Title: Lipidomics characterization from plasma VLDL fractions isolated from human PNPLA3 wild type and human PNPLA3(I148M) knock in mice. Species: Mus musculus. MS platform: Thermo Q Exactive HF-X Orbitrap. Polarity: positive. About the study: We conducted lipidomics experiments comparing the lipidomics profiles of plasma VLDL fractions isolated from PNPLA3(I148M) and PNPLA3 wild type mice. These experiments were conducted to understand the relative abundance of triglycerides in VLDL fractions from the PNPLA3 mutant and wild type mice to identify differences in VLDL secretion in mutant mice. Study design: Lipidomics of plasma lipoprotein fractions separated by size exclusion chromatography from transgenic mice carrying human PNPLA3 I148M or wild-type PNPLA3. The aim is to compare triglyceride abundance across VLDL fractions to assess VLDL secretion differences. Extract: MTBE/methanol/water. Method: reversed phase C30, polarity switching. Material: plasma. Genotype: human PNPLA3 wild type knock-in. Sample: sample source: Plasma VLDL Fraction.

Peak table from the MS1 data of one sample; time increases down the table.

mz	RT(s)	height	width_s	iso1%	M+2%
218.439	1250	8.6e5	6	-	-
218.445	1250	6.7e5	6	-	-
1029.882	1250	6.4e5	6	74	-
575.504	1250	6.2e5	6	57	-
599.504	1250	5.7e5	4	-	-
218.133	1250	5.2e5	148	-	-
927.808	1250	5.1e5	10	-	-
934.857	1250	4.6e5	4	-	-
325.162	1250	2.5e5	22	-	-
265.202	1250	2.3e5	24	-	-
408.332	1250	2.3e5	27	-	-
246.120	1250	2.0e5	14	-	-
928.799	1250	7.0e5	5	65	-
914.815	1250	4.3e5	5	-	-
921.774	1250	3.5e5	5	-	-
203.139	1250	3.4e5	21	-	-
388.254	1250	2.9e5	173	-	-
717.724	1250	2.9e5	32	-	-
283.080	1250	2.8e5	38	-	-
855.746	1250	2.8e5	6	-	-
289.162	1250	2.7e5	94	-	-
309.203	1250	2.1e5	13	-	-
269.160	1250	2.1e5	26	-	-
913.797	1251	3.5e5	11	-	-
285.167	1251	3.2e5	67	-	-
438.228	1251	2.4e5	19	-	-
290.234	1252	3.1e5	54	-	-
638.628	1252	2.2e5	11	-	-
615.488	1252	1.9e5	8	-	-
329.193	1252	1.8e5	16	-	-
252.109	1252	1.7e5	7	-	-
661.662	1253	4.1e5	73	-	-
705.586	1253	3.9e5	11	-	-
204.117	1253	3.6e5	112	-	-
319.284	1253	2.7e5	35	-	-
1071.940	1253	2.6e5	11	-	-
283.225	1253	2.6e5	17	-	-
673.697	1253	2.3e5	22	-	-
323.146	1253	2.0e5	13	-	-
700.632	1254	9.9e5	7	-	-
237.195	1254	2.6e5	6	-	-
249.155	1254	2.3e5	17	-	-
283.213	1254	2.2e5	9	-	-
339.178	1254	2.1e5	36	-	-
231.120	1254	1.9e5	38	-	-
248.187	1254	1.9e5	18	-	-
815.784	1255	6.3e5	4	54	-
943.720	1255	4.4e5	6	-	-
344.228	1255	3.8e5	85	-	-
681.485	1255	3.2e5	14	-	-
510.405	1255	2.6e5	41	-	-
1001.835	1255	2.6e5	11	-	-
279.181	1255	2.6e5	18	-	-
618.638	1255	2.2e5	16	-	-
210.180	1255	2.2e5	10	-	-
265.239	1255	2.1e5	17	-	-
254.161	1255	1.8e5	12	-	-
332.149	1255	1.7e5	12	-	-
270.143	1255	1.7e5	10	-	-
230.691	1256	5.0e5	5	-	-
944.721	1256	4.6e5	4	-	-
808.740	1256	4.3e5	10	53	-
207.124	1256	3.7e5	320	-	-
227.100	1256	3.7e5	112	-	-
230.699	1256	3.5e5	5	-	-
230.942	1256	3.5e5	4	-	-
350.266	1256	3.3e5	17	-	-
230.949	1256	2.8e5	4	-	-
659.604	1256	2.6e5	11	-	-
908.845	1256	2.3e5	4	-	-
577.518	1256	2.3e5	4	-	-
443.334	1256	2.2e5	18	-	-
668.617	1256	2.2e5	6	-	-
343.224	1256	1.8e5	18	-	-
425.287	1256	1.7e5	10	-	-
714.604	1257	7.6e5	5	-	-
310.235	1257	5.3e5	18	-	-
374.303	1257	3.7e5	149	-	-
978.817	1257	3.0e5	4	-	-
293.270	1257	2.9e5	67	-	-
261.196	1257	2.0e5	7	-	-
257.161	1257	1.9e5	13	-	-
901.726	1258	9.4e5	5	59	-
967.807	1258	4.6e5	4	72	-
746.661	1258	2.9e5	43	-	-
281.122	1258	2.8e5	161	-	-
301.162	1258	2.0e5	14	-	-
452.358	1258	1.8e5	17	-	-
240.171	1258	1.8e5	21	-	-
791.691	1258	1.7e5	6	-	-
761.672	1258	2.1e5	14	-	-
373.183	1258	2.0e5	13	-	-
311.183	1258	1.9e5	319	-	-
210.099	1258	1.8e5	9	-	-
931.809	1259	3.6e5	5	58	-
891.742	1259	3.5e5	5	63	-
1000.833	1259	2.6e5	12	-	-
726.611	1259	2.2e5	13	-	-
219.145	1259	2.2e5	18	-	-
437.193	1259	1.9e5	11	-	-
